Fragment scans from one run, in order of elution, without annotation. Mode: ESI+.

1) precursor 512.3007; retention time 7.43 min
211.1331   9999 / 210.1278   5429 / 197.1181   3230 / 512.3002   2863 / 196.1124   2080 / 212.1360   1424 / 239.1631   474 / 198.1211   426 / 104.1061   402 / 238.1572   382 / 225.1513   254 / 213.1420   242 / 510.3931   222

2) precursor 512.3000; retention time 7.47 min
211.1335   9999 / 210.1289   4885 / 197.1172   4326 / 512.3000   3247 / 212.1354   2298 / 196.1136   1737 / 184.0717   1631 / 198.1222   571 / 239.1642   551 / 468.3573   476 / 104.1062   460 / 211.1702   344 / 124.9991   300 / 238.1599   289 / 176.1586   287 / 209.0848   278 / 461.8293   271 / 263.1253   262 / 469.3590   262 / 445.7930   244 / 105.1130   227 / 409.3515   226

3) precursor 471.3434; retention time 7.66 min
471.3406   9999 / 321.2744   6616 / 322.2787   2744 / 182.0911   1676 / 183.1039   1612 / 197.1193   1556 / 203.1822   892 / 342.1822   867 / 191.1760   822 / 184.1002   809 / 135.9879   721 / 425.3316   721 / 450.7590   677 / 245.1501   670 / 309.9995   664 / 151.0775   651 / 261.1873   651 / 424.2880   645 / 261.0999   632 / 456.2920   613 / 400.7502   601 / 369.7267   588

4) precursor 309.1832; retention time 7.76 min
197.1177   9999 / 211.1331   9691 / 265.1331   7348 / 196.1122   3855 / 210.1269   3591 / 212.1373   2153 / 198.1219   1869 / 266.1383   1075 / 195.1016   1033 / 264.1242   920 / 277.0960   601 / 250.1087   488 / 167.0843   457 / 182.0958   455 / 249.0992   450 / 263.1173   447 / 148.0763   390 / 296.1512   382 / 168.0910   337 / 134.0588   290 / 213.1465   284 / 200.8560   279

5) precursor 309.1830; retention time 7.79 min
211.1331   9999 / 197.1178   9716 / 265.1333   6196 / 210.1271   3259 / 196.1101   2988 / 212.1374   1356 / 198.1260   1227 / 264.1258   1208 / 266.1367   824 / 195.1027   765 / 213.1311   649 / 249.1021   492 / 267.1439   492 / 250.1091   463 / 238.1479   420 / 263.1153   416 / 184.1094   387 / 296.1502   353 / 199.1266   348 / 282.1459   330 / 147.1223   327 / 155.0875   327

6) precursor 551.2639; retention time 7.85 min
551.2640   9999 / 523.2726   2693 / 549.2498   918 / 495.2728   862 / 524.2708   829 / 463.2138   666 / 361.1996   627 / 362.2169   585 / 477.2270   492 / 533.2791   492 / 511.2728   483 / 464.2126   480 / 531.2913   456 / 423.2520   414 / 392.9988   411 / 532.3034   408 / 121.1047   399 / 323.1169   396 / 534.2969   384 / 229.0532   381 / 191.0292   369 / 325.1360   369

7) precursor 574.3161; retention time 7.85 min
211.1334   9999 / 210.1269   2805 / 197.1180   1709 / 212.1374   1359 / 196.1119   427 / 574.3154   315 / 95.0884   230 / 195.0956   218 / 467.2784   213 / 234.0820   200

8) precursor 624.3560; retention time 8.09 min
622.0280   9999 / 211.1339   2531 / 540.0073   1266 / 477.9884   490 / 212.1375   452 / 558.0163   435 / 475.9943   304 / 393.9711   261 / 455.9901   244 / 331.9533   235 / 413.9769   207

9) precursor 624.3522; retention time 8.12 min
622.0291   9999 / 211.1339   1383 / 540.0067   1235 / 477.9892   521 / 558.0146   400 / 455.9853   352 / 393.9695   344 / 475.9946   270 / 413.9775   251 / 415.9723   241 / 212.1381   213

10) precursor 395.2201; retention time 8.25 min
189.0046   9999 / 174.9900   8329 / 170.9941   3781 / 177.0042   3564 / 185.0101   2839 / 176.9854   2829 / 173.0099   2759 / 158.9940   2751 / 116.9839   2334 / 203.0205   2287 / 191.0052   2085 / 199.0268   1929 / 148.9601   1806 / 145.0155   1599 / 172.9877   1533 / 131.0022   1511 / 161.0104   1490 / 181.0528   1429 / 367.1980   1429 / 331.1769   1318 / 156.9825   1235 / 157.0161   1212

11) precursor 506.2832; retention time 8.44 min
211.1333   9999 / 197.1174   4467 / 210.1283   2707 / 496.2682   2605 / 195.0979   1231 / 212.1356   1044 / 196.1161   599 / 137.0621   528 / 191.0959   487 / 504.3781   462 / 338.2218   445 / 350.2534   437 / 497.2820   433 / 347.9675   428 / 239.0598   416 / 135.1040   408 / 329.1563   408 / 442.2495   403 / 230.1151   391 / 283.1487   391 / 450.1252   391 / 123.0860   387

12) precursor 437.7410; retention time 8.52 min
211.1341   9999 / 235.0977   5200 / 212.1357   1758 / 210.1264   1005 / 236.1002   671 / 380.1527   520 / 345.1676   378 / 207.1018   377 / 234.0910   318 / 237.1156   221

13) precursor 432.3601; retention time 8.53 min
151.0747   9999 / 414.3523   7787 / 191.1073   2717 / 150.0676   1689 / 192.1107   1286 / 415.3574   1111 / 152.0814   940 / 211.1402   930 / 187.1114   863 / 205.1218   858 / 216.1378   858 / 217.1181   817 / 174.9905   775 / 175.0724   749 / 123.0940   615 / 177.0926   599 / 116.9781   594 / 172.9915   537 / 219.1262   532 / 390.7770   532 / 197.9195   517 / 138.0630   507

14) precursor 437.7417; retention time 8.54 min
211.1334   9999 / 235.0968   6362 / 212.1383   1975 / 210.1267   1374 / 236.0985   1157 / 234.0912   1078 / 237.1077   441 / 380.1521   398 / 345.1729   394 / 207.1042   287

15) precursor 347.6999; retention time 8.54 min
197.1184   9999 / 211.1354   6137 / 210.1273   1908 / 196.1109   1859 / 212.1355   1294 / 198.1186   898 / 340.1758   344 / 199.1258   334 / 180.0723   310 / 195.1003   310 / 314.1705   286 / 195.1198   274 / 278.8533   270 / 217.8826   260 / 313.1717   258 / 169.0925   255 / 269.1221   248 / 218.9982   236 / 164.0692   234 / 190.8504   229 / 233.7888   229 / 224.8617   224

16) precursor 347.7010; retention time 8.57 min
197.1163   9999 / 211.1348   5600 / 196.1116   2361 / 198.1202   2152 / 210.1296   1034 / 191.8900   832 / 211.2174   803 / 243.2096   773 / 199.1224   720 / 153.9319   601 / 241.9046   571 / 204.0913   535 / 268.9174   517 / 166.9897   505 / 208.9854   505 / 321.9416   505 / 202.9204   493 / 212.1376   493 / 123.0421   482

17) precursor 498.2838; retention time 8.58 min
211.1333   9999 / 335.2114   3244 / 438.2696   1636 / 212.1362   1389 / 210.1309   1155 / 192.0992   876 / 213.1386   778 / 439.2707   725 / 336.2098   551 / 356.1810   423 / 120.0796   412 / 227.0154   400 / 384.0777   396 / 418.3569   396 / 335.2498   393 / 320.0011   389 / 237.0967   377 / 357.1442   374 / 266.0645   359 / 412.7307   351 / 437.2958   329 / 193.0598   325

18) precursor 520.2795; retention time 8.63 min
211.1326   9999 / 210.1262   2068 / 212.1338   1771 / 291.1443   551 / 448.7283   551 / 196.1116   531 / 285.1283   495 / 142.9521   485 / 437.3128   449 / 272.8354   439 / 435.3517   439 / 394.2301   424 / 243.1063   419 / 377.2242   403 / 420.7213   403 / 111.9125   398

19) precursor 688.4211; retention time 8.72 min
197.1184   9999 / 219.1753   3337 / 196.1105   2372 / 198.1243   1593 / 470.2510   1175 / 220.1786   864 / 471.2603   549 / 469.2534   468 / 161.0833   305 / 221.1836   294 / 233.1794   289 / 367.2829   281 / 293.1881   268 / 291.1163   238 / 358.2652   238 / 308.2861   233 / 438.2639   230 / 482.2520   225 / 636.1895   225 / 211.1321   211

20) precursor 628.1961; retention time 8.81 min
355.0697   9999 / 299.0599   5473 / 223.0643   5268 / 285.0108   4006 / 225.0437   3689 / 356.0710   3122 / 371.0973   2461 / 373.0818   2297 / 429.0875   2174 / 266.9954   1805 / 357.0641   1745 / 341.0203   1675 / 300.0585   1660 / 359.0244   1620 / 281.0512   1311 / 167.0536   1240 / 360.0279   1229 / 224.0642   1016 / 303.0220   893 / 372.1040   815 / 374.0815   796 / 227.0447   737

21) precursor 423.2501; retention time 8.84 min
189.0067   9999 / 174.9889   5786 / 173.0108   3579 / 170.9962   2976 / 176.9868   2634 / 185.0106   2595 / 395.2330   2430 / 156.9757   2373 / 203.0205   2258 / 213.0396   2202 / 116.9846   2189 / 177.0066   2189 / 191.0151   1974 / 116.9718   1649 / 167.0348   1649 / 175.0290   1561 / 145.0169   1523 / 172.9884   1478 / 193.0165   1452 / 148.9613   1415 / 199.0226   1326 / 162.9913   1313

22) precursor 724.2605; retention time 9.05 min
683.2316   9999 / 684.2343   3974 / 685.2313   3960 / 667.2011   994 / 686.2325   612 / 101.0694   420 / 669.1903   379 / 417.0960   226 / 549.2104   213 / 685.3114   213

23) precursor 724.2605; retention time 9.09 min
683.2324   9999 / 685.2285   4711 / 684.2347   4482 / 686.2354   933 / 667.2013   781 / 669.1998   327 / 685.3873   314 / 638.2853   294 / 661.1215   292 / 677.2245   292 / 342.9509   289 / 510.5356   283 / 211.0839   259 / 334.1014   259 / 328.2376   248 / 578.1213   248 / 279.1257   245 / 534.5961   237 / 289.1024   234 / 215.1523   228 / 304.9132   228 / 407.8436   226

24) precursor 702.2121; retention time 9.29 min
355.0686   9999 / 359.0285   6908 / 223.0640   6845 / 299.0620   5971 / 356.0712   3916 / 285.0094   3354 / 225.0440   3103 / 167.0552   2856 / 300.0621   2583 / 341.0170   1866 / 286.0090   1827 / 373.0794   1739 / 429.0887   1689 / 371.0994   1665 / 430.0909   1587 / 361.0243   1551 / 357.0651   1531 / 281.0516   1406 / 303.0215   1406 / 360.0338   1393 / 297.0809   1361 / 266.9985   1131

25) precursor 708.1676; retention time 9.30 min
708.1684   9999 / 223.0647   1001 / 357.0653   970 / 299.0579   889 / 360.0362   835 / 373.0944   803 / 374.0987   777 / 355.0711   772 / 363.0254   714 / 167.0583   682 / 356.0756   673 / 301.0569   655 / 286.0031   642 / 300.0689   597 / 335.1624   557 / 359.0333   548 / 349.9909   538 / 466.6835   530 / 289.0513   516 / 225.0493   503 / 505.6814   480 / 198.1198   476

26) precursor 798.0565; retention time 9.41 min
505.3298   9999 / 475.2923   6845 / 117.0881   6176 / 417.2470   5668 / 592.3731   5434 / 707.4392   5400 / 737.5023   5200 / 203.1267   5165 / 447.2944   5102 / 680.4632   4799 / 467.7184   4563 / 175.1290   4531 / 533.3119   4428 / 466.3480   4397 / 563.3884   4328 / 487.3203   3925 / 621.4208   3925 / 244.1605   3859 / 533.3453   3657 / 284.8119   3591 / 145.0874   3523 / 679.4707   3488

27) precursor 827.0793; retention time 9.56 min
591.3705   9999 / 533.3364   7182 / 563.3768   6879 / 417.2378   6435 / 475.2909   6161 / 621.4206   5331 / 766.5012   4860 / 389.2493   4777 / 679.4573   4751 / 200.1176   4668 / 233.1730   4226 / 505.3404   4199 / 115.0753   4143 / 644.4637   3950 / 331.2077   3867 / 390.2523   3811 / 323.9842   3730 / 730.5431   3701 / 506.3442   3591 / 210.1265   3508 / 476.2848   3315 / 418.2480   3286

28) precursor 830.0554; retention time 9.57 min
830.0613   9999 / 117.0907   1187 / 679.4717   809 / 765.5047   778 / 331.2044   696 / 621.4227   680 / 591.3708   676 / 273.2086   670 / 233.1748   660 / 763.4844   644 / 475.3015   640 / 138.0628   614 / 320.2051   573 / 389.2536   558 / 415.2428   547 / 822.6061   543 / 766.4848   527 / 417.2407   522 / 507.3847   522 / 795.5578   522 / 416.2316   507 / 679.0398   507

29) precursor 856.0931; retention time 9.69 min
679.4602   9999 / 649.4114   8446 / 707.4481   8100 / 117.0931   7914 / 765.5095   7914 / 533.3316   7353 / 389.2522   6762 / 563.3704   6498 / 175.1346   6122 / 258.1629   4973 / 591.3740   4892 / 284.8203   4812 / 215.1632   4707 / 475.2973   4680 / 621.4081   4653 / 447.2988   4572 / 417.2388   4277 / 291.2376   4250 / 233.1765   4065 / 795.5583   3877 / 204.1303   3635 / 766.5054   3423

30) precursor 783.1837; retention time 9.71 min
781.1860   9999 / 783.1811   6161 / 167.0608   705 / 357.0668   705 / 299.0610   677 / 223.0574   673 / 190.9012   606 / 358.0577   516 / 194.9592   503 / 304.8334   494 / 169.0540   462 / 228.0456   458 / 303.0554   458 / 343.0143   404 / 780.1876   404 / 174.0328   386 / 287.0077   381 / 231.0473   368 / 352.8046   363 / 359.0627   363 / 226.9531   359 / 266.8484   359

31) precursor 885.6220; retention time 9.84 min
475.2863   9999 / 649.4229   8100 / 533.3359   7973 / 563.3726   7436 / 215.1614   7372 / 359.2104   6489 / 157.1219   6201 / 679.4545   5854 / 268.8219   5444 / 650.4150   5380 / 591.3728   4936 / 707.4503   4904 / 796.5681   4494 / 647.3896   4399 / 417.2408   4336 / 175.1335   4209 / 823.5295   4177 / 319.2079   4050 / 824.5497   3986 / 505.3336   3955 / 331.1998   3859 / 161.0182   3608

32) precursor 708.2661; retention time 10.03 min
667.2360   9999 / 669.2340   5751 / 668.2400   5151 / 651.2012   1747 / 670.2410   1545 / 685.2480   1379 / 671.2332   1226 / 687.2487   1036 / 653.2087   1028 / 652.2096   861 / 317.0359   768 / 435.1225   766 / 433.1139   564 / 667.7446   512 / 611.1732   464 / 333.0635   429 / 708.2651   412 / 667.3994   371 / 383.0752   357 / 415.1011   351 / 557.0958   351 / 106.9664   334

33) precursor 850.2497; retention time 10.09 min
355.0707   9999 / 299.0654   4336 / 429.0903   4160 / 359.0247   3847 / 371.1011   3767 / 223.0663   3174 / 373.0819   2986 / 356.0674   2502 / 298.0833   2196 / 225.0452   1889 / 300.0656   1889 / 281.0483   1877 / 445.1125   1780 / 341.0186   1406 / 297.0837   1315 / 360.0270   1315 / 357.0739   1296 / 285.0116   1290 / 167.0571   1284 / 431.0892   1260 / 361.0284   1254 / 372.1033   1083

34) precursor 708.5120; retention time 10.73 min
495.2652   9999 / 551.3273   8676 / 607.3936   8246 / 663.4542   6078 / 496.2678   4585 / 608.3891   4519 / 664.4537   3769 / 706.4836   2749 / 552.3293   2600 / 706.8179   2481 / 439.2013   1846 / 665.4528   1514 / 706.1454   935 / 475.2854   925 / 389.2600   854 / 497.2691   850 / 383.1400   783 / 526.3470   679 / 157.1214   579 / 440.2063   546 / 181.0782   522 / 175.0367   503

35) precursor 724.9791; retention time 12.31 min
701.9604   9999 / 703.9601   4853 / 683.9520   2160 / 711.9569   1802 / 681.9545   1655 / 702.9665   1384 / 685.9463   930 / 582.0251   839 / 602.0278   785 / 713.9589   782 / 704.9736   549 / 684.9576   464 / 637.9456   395 / 665.9541   342 / 724.9742   332 / 562.0043   317 / 712.9501   306 / 663.9562   242 / 622.0301   203 / 617.9512   202

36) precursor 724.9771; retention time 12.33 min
701.9626   9999 / 703.9598   4438 / 683.9476   1952 / 702.9643   1693 / 711.9576   1599 / 681.9594   1110 / 685.9508   890 / 582.0225   859 / 684.9485   615 / 713.9621   495 / 704.9682   461 / 602.0228   456 / 724.9787   406 / 637.9512   394 / 129.1056   380 / 663.9440   366 / 705.9737   317 / 682.9560   260 / 712.9421   254 / 86.0959   244 / 560.9944   217 / 174.9009   211

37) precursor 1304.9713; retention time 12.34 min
701.9612   9999 / 703.9589   5449 / 683.9531   1648 / 1304.9717   1639 / 702.9601   1421 / 711.9630   802 / 685.9445   787 / 713.9524   512 / 704.9620   411 / 602.0236   290 / 681.9554   288 / 705.9651   266 / 686.0024   260 / 712.9655   253

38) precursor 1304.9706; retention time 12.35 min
701.9600   9999 / 703.9599   3940 / 1304.9763   2163 / 683.9509   1788 / 702.9638   1175 / 711.9520   876 / 685.9513   792 / 704.9620   567 / 713.9498   268 / 686.9445   221 / 681.9481   212

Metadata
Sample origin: Mus musculus
Mass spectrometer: impact
Sample: extract: methanol-water (1:1); method: C18 RP-UHPLC, Bruker Maxis Impact, positive ESI; health: healthy; material: caecum tissue
Project: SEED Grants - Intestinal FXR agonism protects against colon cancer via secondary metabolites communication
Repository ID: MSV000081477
